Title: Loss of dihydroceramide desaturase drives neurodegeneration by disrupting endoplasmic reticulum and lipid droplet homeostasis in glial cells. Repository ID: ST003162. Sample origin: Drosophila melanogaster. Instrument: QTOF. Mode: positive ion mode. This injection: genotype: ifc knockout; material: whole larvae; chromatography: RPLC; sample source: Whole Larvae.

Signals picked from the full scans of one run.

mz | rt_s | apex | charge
283.227 | 942 | 1.1e5 | 1
1039.815 | 942 | 4.3e4 | 1
610.542 | 942 | 1.3e4 | 1
531.403 | 942 | 4.8e5 | 1
547.376 | 942 | 8.4e4 | 1
85.101 | 942 | 1.2e4 | -
130.109 | 943 | 5.5e4 | -
676.491 | 945 | 1.3e4 | 1
102.177 | 947 | 2.5e5 | -
706.539 | 949 | 1.0e5 | 1
792.552 | 949 | 1.3e4 | 1
770.570 | 950 | 7.1e4 | 1
728.520 | 950 | 1.8e4 | 1
740.524 | 952 | 2.5e5 | 1
762.505 | 952 | 4.6e4 | 1
479.410 | 952 | 1.4e4 | 1
784.487 | 952 | 1.2e4 | 1
519.403 | 953 | 1.7e5 | 1
514.447 | 953 | 4.5e4 | 1
535.376 | 953 | 3.7e4 | 1
271.227 | 953 | 1.6e4 | 1
1015.815 | 953 | 1.4e4 | 1
822.523 | 956 | 2.7e4 | 1
702.507 | 956 | 2.0e4 | 1
839.512 | 956 | 1.1e4 | 1
755.039 | 957 | 3.2e4 | -
743.545 | 960 | 2.6e4 | 2
732.558 | 960 | 1.0e7 | 1
1464.103 | 960 | 1.4e5 | 1
1486.585 | 960 | 1.8e4 | 2
1486.083 | 961 | 4.1e4 | 1
1120.310 | 962 | 2.8e4 | 2
770.511 | 963 | 8.3e4 | 1
754.538 | 964 | 6.4e5 | 1
790.607 | 964 | 1.6e4 | -
522.598 | 964 | 1.3e4 | 1
102.177 | 965 | 1.5e5 | -
507.403 | 965 | 9.7e4 | 1
502.447 | 965 | 9.5e4 | 1
467.410 | 965 | 4.0e4 | 1
523.376 | 965 | 1.5e4 | 1
285.243 | 965 | 1.4e4 | 1
257.211 | 965 | 1.3e4 | 1
991.815 | 965 | 9.8e3 | 1
767.544 | 966 | 1.4e4 | 2
1490.115 | 967 | 1.7e4 | 1
577.519 | 967 | 2.1e4 | 1
1516.134 | 970 | 1.6e5 | 1
1538.616 | 970 | 1.7e4 | 2
758.574 | 970 | 1.1e7 | 1
1538.114 | 971 | 3.2e4 | 1
769.560 | 971 | 2.0e4 | 2
1160.838 | 972 | 1.2e4 | -
1159.334 | 972 | 2.3e4 | 2
720.554 | 974 | 1.6e4 | 1
880.591 | 976 | 1.2e4 | 1
603.535 | 976 | 2.0e4 | 1
781.054 | 977 | 3.1e4 | -
762.529 | 978 | 2.4e4 | 1
796.526 | 979 | 7.9e4 | 1
848.539 | 979 | 2.5e4 | 1
780.553 | 979 | 6.2e5 | 1
816.623 | 979 | 1.8e4 | 1
102.177 | 980 | 1.6e5 | -
533.419 | 982 | 3.0e5 | 1
549.392 | 982 | 4.9e4 | 1
493.426 | 982 | 9.1e4 | 1
283.227 | 982 | 3.4e4 | 1
1043.846 | 982 | 1.8e4 | 1
528.464 | 983 | 3.7e5 | 1
712.489 | 983 | 7.5e4 | 1
285.243 | 983 | 4.7e4 | 1
511.436 | 983 | 1.6e4 | 1
651.567 | 984 | 1.8e4 | 1
1380.006 | 984 | 1.7e4 | 1
690.508 | 985 | 1.2e6 | 1
549.488 | 985 | 2.5e4 | 1
791.627 | 985 | 1.3e4 | 1
1474.084 | 985 | 2.3e4 | 1
786.730 | 986 | 7.0e4 | -
784.587 | 986 | 8.0e6 | 1
1568.162 | 986 | 2.8e4 | 1
788.547 | 987 | 2.7e5 | 1
842.638 | 987 | 1.8e4 | -
810.526 | 988 | 2.1e4 | 1
577.519 | 988 | 1.4e4 | 1
766.558 | 988 | 9.8e3 | 1
843.640 | 988 | 1.1e4 | 1
806.569 | 989 | 3.4e5 | 1
822.541 | 989 | 4.9e4 | 1
638.608 | 990 | 1.7e4 | 1
493.426 | 994 | 1.5e5 | 1
738.505 | 994 | 1.4e5 | 1
803.627 | 994 | 1.0e4 | 1
716.523 | 994 | 2.1e6 | 1
554.478 | 994 | 7.6e4 | 1
1432.038 | 994 | 4.5e4 | 1
575.503 | 994 | 3.0e4 | 1
817.642 | 994 | 2.0e4 | 1
1454.018 | 994 | 1.3e4 | 1
528.463 | 995 | 4.8e5 | 1
285.243 | 995 | 1.6e5 | 1
283.227 | 995 | 3.4e4 | 1
511.436 | 995 | 3.2e4 | 1
549.392 | 996 | 7.0e4 | 1
533.419 | 996 | 4.2e5 | 1
1043.846 | 996 | 4.6e4 | 1
746.571 | 997 | 4.0e5 | 1
798.600 | 997 | 1.3e4 | 1
612.556 | 997 | 1.1e4 | 1
768.551 | 999 | 3.7e4 | 1
760.486 | 1000 | 1.7e4 | 1
754.478 | 1000 | 1.1e4 | -
544.457 | 1003 | 1.3e4 | -
663.544 | 1005 | 3.3e4 | 1
575.407 | 1005 | 1.9e4 | 1
521.418 | 1005 | 1.2e5 | 1
559.434 | 1005 | 7.3e4 | 1
481.425 | 1005 | 1.4e4 | 1
516.462 | 1006 | 3.2e4 | 1
537.392 | 1006 | 2.1e4 | 1
1019.845 | 1006 | 1.0e4 | 1
794.567 | 1007 | 3.7e4 | 1
772.586 | 1007 | 2.5e5 | 1
742.540 | 1009 | 7.9e5 | 1
843.658 | 1009 | 1.4e4 | 1
764.521 | 1010 | 1.4e5 | 1
780.494 | 1010 | 1.8e4 | 1
786.502 | 1011 | 1.8e4 | 1
547.433 | 1015 | 1.2e4 | -
512.504 | 1016 | 2.0e4 | 1
534.486 | 1017 | 2.7e4 | 1
724.570 | 1019 | 2.1e4 | 1
704.522 | 1021 | 1.5e4 | 1
585.449 | 1021 | 1.2e4 | 1
565.387 | 1022 | 1.2e4 | 1
544.457 | 1023 | 1.6e4 | 1
549.413 | 1023 | 1.5e4 | -
734.569 | 1023 | 1.2e4 | 1
130.109 | 1025 | 5.2e4 | -
611.465 | 1027 | 1.3e4 | 1
550.629 | 1029 | 1.1e5 | 1
730.538 | 1029 | 1.9e4 | 1
918.541 | 1029 | 1.0e4 | 1
867.543 | 1030 | 1.4e4 | 1
840.526 | 1030 | 1.1e4 | 1
818.638 | 1030 | 1.6e4 | 1
850.554 | 1031 | 3.7e4 | 1
782.569 | 1032 | 4.4e5 | 1
783.070 | 1032 | 3.4e4 | 1
771.577 | 1032 | 1.5e4 | 2
760.587 | 1032 | 5.3e6 | 1
798.541 | 1032 | 7.3e4 | 1
1162.357 | 1032 | 1.6e4 | 2
1520.162 | 1032 | 1.5e4 | 1
1542.144 | 1032 | 1.4e4 | 1
795.575 | 1037 | 1.8e4 | 2
893.559 | 1039 | 1.2e4 | 1
876.570 | 1039 | 3.4e4 | -
1572.192 | 1040 | 1.1e4 | 1
797.591 | 1040 | 1.0e4 | 2
786.602 | 1040 | 5.1e6 | 1
809.085 | 1040 | 3.1e4 | -
1201.380 | 1040 | 1.3e4 | 2
824.557 | 1041 | 7.0e4 | 1
877.573 | 1041 | 1.7e4 | -
808.585 | 1042 | 5.5e5 | 1
844.654 | 1043 | 1.9e4 | 1
530.478 | 1043 | 6.7e4 | 1
495.441 | 1043 | 2.3e4 | 1
285.243 | 1043 | 1.6e4 | 1
535.434 | 1044 | 1.6e5 | 1
551.408 | 1045 | 3.5e4 | 1
1047.877 | 1045 | 2.0e4 | 1
666.639 | 1051 | 2.5e4 | 1
577.423 | 1052 | 5.2e4 | 1
561.450 | 1052 | 2.1e5 | 1
556.494 | 1053 | 1.2e5 | 1
521.456 | 1053 | 2.0e4 | 1
812.616 | 1053 | 1.1e4 | 1
577.519 | 1054 | 1.4e4 | -
718.539 | 1054 | 9.6e5 | 1
774.601 | 1054 | 4.6e4 | 1
1436.068 | 1054 | 1.3e4 | 1
740.521 | 1055 | 1.5e5 | 1
819.658 | 1055 | 1.8e4 | 1
1458.049 | 1055 | 1.0e4 | 1
756.494 | 1055 | 1.7e4 | 1
762.502 | 1056 | 1.8e4 | -
587.466 | 1061 | 1.8e5 | 1
603.439 | 1061 | 5.5e4 | 1
311.259 | 1061 | 2.3e4 | 1
666.603 | 1061 | 1.0e4 | 1
582.510 | 1062 | 1.9e5 | 1
766.537 | 1062 | 1.4e5 | 1
547.472 | 1062 | 1.8e4 | 1
744.555 | 1062 | 8.0e5 | 1
782.510 | 1062 | 1.6e4 | 1
845.674 | 1063 | 1.6e4 | 1
788.518 | 1064 | 2.0e4 | 1
